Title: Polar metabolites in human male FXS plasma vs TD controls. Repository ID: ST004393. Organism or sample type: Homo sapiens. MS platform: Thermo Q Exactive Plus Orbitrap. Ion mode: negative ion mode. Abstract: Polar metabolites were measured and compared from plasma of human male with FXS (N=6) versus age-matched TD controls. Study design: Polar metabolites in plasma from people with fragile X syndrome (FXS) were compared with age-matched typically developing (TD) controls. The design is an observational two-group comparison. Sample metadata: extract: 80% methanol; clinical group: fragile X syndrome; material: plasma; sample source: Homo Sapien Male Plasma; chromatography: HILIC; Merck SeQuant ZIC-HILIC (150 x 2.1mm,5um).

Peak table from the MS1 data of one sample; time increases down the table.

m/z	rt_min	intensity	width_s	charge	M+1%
430.836	9.74	8.4e4	43	-	-
261.073	9.76	3.2e5	30	1	13
164.010	9.76	6.5e4	9	-	-
182.996	9.78	5.7e5	14	-	-
96.959	9.78	1.6e5	10	-	-
172.949	9.78	1.2e5	13	-	-
261.008	9.78	6.8e4	15	-	-
370.869	9.79	4.2e5	84	-	-
131.035	9.81	7.4e5	6	1	9
88.039	9.81	4.5e5	53	-	-
294.888	9.81	2.7e5	85	-	-
106.980	9.81	2.3e5	82	-	-
135.970	9.81	1.5e5	153	-	-
118.003	9.81	1.0e5	13	-	-
199.062	9.81	9.2e4	9	-	-
140.034	9.81	8.8e4	23	-	-
144.066	9.81	8.8e4	30	-	-
172.051	9.81	7.8e4	9	-	-
182.046	9.81	7.6e4	14	-	-
151.061	9.81	7.4e4	10	-	-
89.036	9.81	7.0e4	14	-	-
154.050	9.81	6.6e4	20	-	-
96.968	9.83	6.2e5	17	-	-
120.065	9.83	4.6e5	75	-	-
174.961	9.83	2.8e5	89	-	-
129.031	9.83	2.3e5	132	-	-
371.869	9.83	1.1e5	52	-	-
352.858	9.83	9.3e4	21	1	35
312.899	9.86	1.8e5	86	-	-
224.971	9.86	1.1e5	12	-	-
364.889	9.86	9.4e4	49	-	-
287.912	9.86	8.1e4	35	-	-
152.985	9.88	2.9e5	13	-	-
78.973	9.88	8.1e4	35	-	-
120.995	9.88	7.1e4	7	-	-
155.946	9.90	7.4e5	111	-	-
234.921	9.90	4.2e5	84	-	-
78.958	9.90	4.1e5	20	-	-
293.891	9.90	3.8e5	86	-	-
207.014	9.90	2.8e5	13	-	-
